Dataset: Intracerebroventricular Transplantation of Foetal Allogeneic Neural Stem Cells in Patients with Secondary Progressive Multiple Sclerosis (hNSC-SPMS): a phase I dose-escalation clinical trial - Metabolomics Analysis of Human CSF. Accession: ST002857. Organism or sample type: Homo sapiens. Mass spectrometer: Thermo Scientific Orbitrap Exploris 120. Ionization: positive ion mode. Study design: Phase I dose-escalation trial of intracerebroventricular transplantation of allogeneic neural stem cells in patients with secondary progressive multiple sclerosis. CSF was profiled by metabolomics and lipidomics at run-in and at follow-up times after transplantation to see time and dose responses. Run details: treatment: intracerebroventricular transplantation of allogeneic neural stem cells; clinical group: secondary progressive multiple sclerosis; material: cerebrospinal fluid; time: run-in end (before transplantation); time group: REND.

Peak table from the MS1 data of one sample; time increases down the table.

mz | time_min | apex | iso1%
111.092 | 2.30 | 1.5e5 | -
777.233 | 2.30 | 1.1e5 | -
248.059 | 2.30 | 1.1e5 | -
491.085 | 2.30 | 9.3e4 | -
322.078 | 2.30 | 8.8e4 | -
97.076 | 2.30 | 7.9e4 | -
112.087 | 2.30 | 7.1e4 | -
153.113 | 2.30 | 7.1e4 | -
647.188 | 2.30 | 6.5e4 | -
260.018 | 2.30 | 6.5e4 | -
913.198 | 2.30 | 6.0e4 | -
101.108 | 2.30 | 5.1e4 | -
315.093 | 2.31 | 2.5e5 | -
355.070 | 2.31 | 1.9e5 | 26
509.074 | 2.31 | 1.3e5 | 43
717.133 | 2.31 | 6.1e4 | 61
316.092 | 2.31 | 5.6e4 | -
503.066 | 2.31 | 5.1e4 | -
325.201 | 2.31 | 2.0e5 | -
90.008 | 2.31 | 7.1e4 | -
382.071 | 2.31 | 5.5e4 | -
291.196 | 2.32 | 5.0e5 | -
276.160 | 2.32 | 3.5e5 | -
645.190 | 2.32 | 2.4e5 | -
473.040 | 2.32 | 1.7e5 | 30
646.187 | 2.32 | 1.7e5 | -
451.058 | 2.32 | 1.5e5 | -
649.146 | 2.32 | 1.3e5 | 55
596.138 | 2.32 | 9.5e4 | -
597.135 | 2.32 | 6.0e4 | -
468.084 | 2.32 | 5.6e4 | -
361.558 | 2.32 | 5.1e4 | -
653.125 | 2.32 | 4.9e4 | 62
485.113 | 2.32 | 3.3e5 | 32
931.205 | 2.32 | 2.2e5 | 87
435.212 | 2.32 | 1.1e5 | -
480.158 | 2.32 | 7.1e4 | -
427.089 | 2.33 | 8.1e4 | -
357.049 | 2.33 | 3.6e5 | -
327.214 | 2.33 | 1.3e5 | 17
99.512 | 2.33 | 7.9e4 | -
358.048 | 2.33 | 6.6e4 | -
359.046 | 2.33 | 5.8e4 | -
359.029 | 2.33 | 4.8e4 | -
935.204 | 2.33 | 4.8e4 | 40
429.089 | 2.34 | 7.5e5 | 27
225.043 | 2.34 | 8.1e4 | -
407.183 | 2.34 | 2.9e5 | -
449.164 | 2.34 | 3.2e5 | -
332.331 | 2.35 | 4.6e5 | 24
309.206 | 2.35 | 2.4e5 | -
442.259 | 2.35 | 2.2e5 | -
435.157 | 2.35 | 6.5e4 | -
914.196 | 2.35 | 6.0e4 | 54
263.128 | 2.35 | 5.9e4 | -
939.596 | 2.35 | 4.8e4 | -
397.201 | 2.35 | 2.8e5 | -
440.243 | 2.35 | 1.3e5 | -
912.198 | 2.35 | 8.0e4 | -
197.154 | 2.35 | 7.3e4 | -
431.298 | 2.35 | 6.0e4 | -
314.342 | 2.36 | 3.2e5 | 20
216.923 | 2.36 | 1.3e5 | -
209.154 | 2.36 | 4.4e5 | 15
105.954 | 2.36 | 1.9e5 | -
387.272 | 2.36 | 1.7e5 | -
393.261 | 2.36 | 7.7e4 | -
637.109 | 2.37 | 4.3e5 | -
103.956 | 2.37 | 3.6e5 | -
343.246 | 2.37 | 2.8e5 | -
243.136 | 2.37 | 1.3e5 | -
639.106 | 2.37 | 1.3e5 | 40
579.106 | 2.37 | 8.9e4 | 51
428.374 | 2.37 | 8.5e4 | -
431.316 | 2.37 | 6.3e4 | -
338.290 | 2.37 | 5.6e4 | -
267.172 | 2.37 | 7.6e5 | 11
289.154 | 2.37 | 6.6e5 | 13
299.219 | 2.37 | 4.4e5 | -
249.185 | 2.37 | 2.6e5 | 15
211.109 | 2.37 | 1.1e5 | -
745.154 | 2.37 | 9.1e4 | 67
330.181 | 2.37 | 9.0e4 | -
762.181 | 2.37 | 8.8e4 | 69
727.144 | 2.37 | 6.4e4 | 64
147.984 | 2.38 | 3.6e5 | -
80.050 | 2.38 | 3.4e5 | -
835.124 | 2.38 | 4.9e4 | 69
235.169 | 2.38 | 3.8e5 | -
559.132 | 2.38 | 3.6e5 | -
241.177 | 2.38 | 3.1e5 | -
145.979 | 2.38 | 1.1e5 | -
488.092 | 2.38 | 9.0e4 | -
335.219 | 2.38 | 5.9e4 | -
355.284 | 2.38 | 2.7e5 | -
381.261 | 2.38 | 1.0e5 | -
593.158 | 2.38 | 9.7e4 | 45
489.089 | 2.38 | 6.9e4 | -
577.106 | 2.38 | 6.8e4 | 36
357.300 | 2.39 | 3.8e5 | 20
